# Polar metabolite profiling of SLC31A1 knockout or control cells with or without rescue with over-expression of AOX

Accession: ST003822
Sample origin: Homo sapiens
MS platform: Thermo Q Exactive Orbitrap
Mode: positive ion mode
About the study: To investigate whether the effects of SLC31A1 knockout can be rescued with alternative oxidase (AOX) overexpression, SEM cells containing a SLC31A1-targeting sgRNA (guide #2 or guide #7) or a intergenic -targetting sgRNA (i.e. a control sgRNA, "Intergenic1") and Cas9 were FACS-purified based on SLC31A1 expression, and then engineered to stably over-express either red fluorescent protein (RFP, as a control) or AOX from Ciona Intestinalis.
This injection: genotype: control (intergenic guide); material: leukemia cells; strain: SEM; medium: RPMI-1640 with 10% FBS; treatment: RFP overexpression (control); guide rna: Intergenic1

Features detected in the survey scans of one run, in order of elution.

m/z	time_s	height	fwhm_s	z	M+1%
227.066	543	9.0e4	10	-	-
209.044	543	8.6e4	21	-	-
269.106	543	6.5e4	21	-	-
155.043	544	3.0e5	9	-	-
492.114	544	2.2e5	13	-	-
457.129	544	2.1e5	9	-	-
321.079	544	1.7e5	18	-	-
190.050	544	1.1e5	33	-	-
309.092	544	1.1e5	10	-	-
225.039	544	1.1e5	19	-	-
686.091	544	1.0e5	16	-	-
253.092	544	9.6e4	19	-	-
190.119	544	8.7e4	10	-	-
70.029	544	8.6e4	9	-	-
240.069	544	7.8e4	9	-	-
366.101	544	6.9e4	46	-	-
134.058	546	3.6e5	12	-	-
543.167	546	3.2e5	12	1	25
157.061	546	2.9e5	15	-	-
339.069	546	2.8e5	41	-	-
188.055	546	2.4e5	16	-	-
433.107	546	2.3e5	34	-	-
231.061	546	1.4e5	10	-	-
381.112	546	1.2e5	18	-	-
308.097	546	1.1e5	43	-	-
243.050	546	7.6e4	9	-	-
265.111	547	2.4e5	43	-	-
303.081	547	2.3e5	15	-	-
409.096	547	1.1e5	37	-	-
431.057	547	8.8e4	18	-	-
332.097	547	8.1e4	16	-	-
364.096	547	7.9e4	15	-	-
382.133	547	7.6e4	19	-	-
234.097	547	7.2e4	10	-	-
358.123	547	6.4e4	19	-	-
101.017	547	5.3e4	16	-	-
190.071	548	3.6e5	12	-	-
569.143	548	2.0e5	16	1	37
155.045	548	1.4e5	16	-	-
389.070	548	1.2e5	41	-	-
